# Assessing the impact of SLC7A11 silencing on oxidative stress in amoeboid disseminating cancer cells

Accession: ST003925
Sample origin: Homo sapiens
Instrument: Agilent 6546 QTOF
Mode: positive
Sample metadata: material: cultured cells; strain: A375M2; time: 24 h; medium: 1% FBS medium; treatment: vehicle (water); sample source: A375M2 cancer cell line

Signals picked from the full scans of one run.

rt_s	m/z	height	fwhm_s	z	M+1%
601	558.183	3.3e5	6	1	29
601	416.226	1.1e5	5	1	24
601	580.165	6.0e4	6	1	26
603	609.306	3.8e5	5	1	28
603	604.351	6.2e4	5	1	32
605	460.252	6.0e4	5	1	24
608	569.312	5.9e5	5	1	28
608	181.096	4.9e5	5	1	12
608	229.099	4.0e5	5	1	11
608	564.356	1.5e5	5	1	29
608	297.086	1.4e5	5	1	14
608	275.104	1.2e5	5	1	12
608	416.226	9.5e4	4	1	23
608	295.125	5.4e4	5	-	-
609	475.323	1.6e5	5	1	27
611	653.332	3.1e5	5	1	31
611	460.251	5.6e4	4	-	-
612	648.376	7.6e4	5	1	38
612	338.160	4.4e4	5	2	27
613	211.143	7.0e6	5	1	13
613	257.148	1.1e6	5	1	13
613	143.081	4.6e5	5	1	8
613	155.081	1.4e5	6	1	9
613	279.130	1.0e5	4	1	16
613	318.140	9.7e4	6	1	17
613	301.112	8.2e4	5	1	17
613	101.070	5.3e4	6	-	-
613	115.086	4.8e4	6	1	11
613	229.153	4.7e4	5	-	-
613	471.058	3.8e4	6	-	-
613	169.096	3.8e4	5	1	9
617	613.338	4.6e5	5	1	29
617	608.382	1.2e5	5	1	34
617	318.163	7.4e4	5	2	30
619	697.358	2.7e5	5	1	33
619	360.174	1.1e5	5	2	42
620	692.403	6.1e4	5	1	35
622	211.143	4.6e6	5	1	14
622	257.148	7.4e5	5	1	14
622	169.096	4.6e5	5	1	10
622	126.054	4.0e5	6	-	-
622	155.081	2.8e5	5	1	9
622	279.130	7.2e4	5	1	14
622	474.231	6.3e4	8	-	-
622	301.112	4.8e4	6	1	13
623	501.257	4.3e4	8	2	52
624	657.363	3.1e5	5	1	29
624	340.176	1.0e5	4	2	35
624	713.418	9.7e4	5	1	44
625	652.407	9.8e4	5	1	36
626	475.323	3.1e5	5	1	27
626	736.428	4.8e4	5	1	32
627	741.384	2.1e5	5	1	40
627	382.186	9.1e4	5	2	42
627	176.970	7.3e4	78	-	-
627	118.920	6.8e4	122	-	-
628	196.906	1.0e5	122	-	-
628	158.960	8.0e4	121	-	-
628	523.269	5.6e4	8	2	49
628	390.880	5.5e4	54	-	-
629	214.917	1.4e5	122	-	-
629	236.899	4.6e4	38	-	-
631	701.389	2.1e5	5	1	33
631	696.433	6.8e4	5	1	40
632	362.189	9.5e4	5	2	42
633	785.410	1.1e5	5	1	37
633	404.199	1.1e5	5	2	47
633	545.283	8.7e4	7	2	56
637	567.295	1.4e5	7	2	56
637	120.055	1.1e5	7	1	8
637	564.817	4.4e4	8	2	64
638	384.202	1.1e5	5	2	44
638	745.415	9.9e4	5	1	41
639	426.212	1.1e5	5	2	48
639	829.436	6.9e4	6	1	39
641	589.308	1.7e5	7	2	61
642	586.830	5.5e4	7	2	74
643	406.215	9.2e4	5	2	40
644	789.441	5.3e4	5	1	42
644	873.461	3.9e4	5	1	45
645	611.321	1.8e5	6	2	63
645	448.225	7.5e4	5	2	52
646	372.120	4.5e5	13	1	17
646	608.843	7.4e4	7	2	63
648	348.114	1.5e5	6	1	18
648	460.251	4.0e4	5	1	23
649	633.334	1.6e5	7	2	62
649	630.856	7.8e4	7	2	69
649	428.228	6.0e4	4	2	35
650	211.143	3.9e6	5	1	13
650	279.130	6.2e5	5	1	13
650	169.096	4.3e5	5	1	10
650	257.148	3.9e5	5	1	13
650	126.054	3.0e5	6	1	7
650	155.080	2.4e5	5	1	8
650	394.102	1.6e5	14	1	21
650	318.140	1.3e5	5	1	18
650	301.111	7.4e4	5	1	16
650	230.047	4.7e4	13	1	12
650	470.238	4.2e4	6	2	50
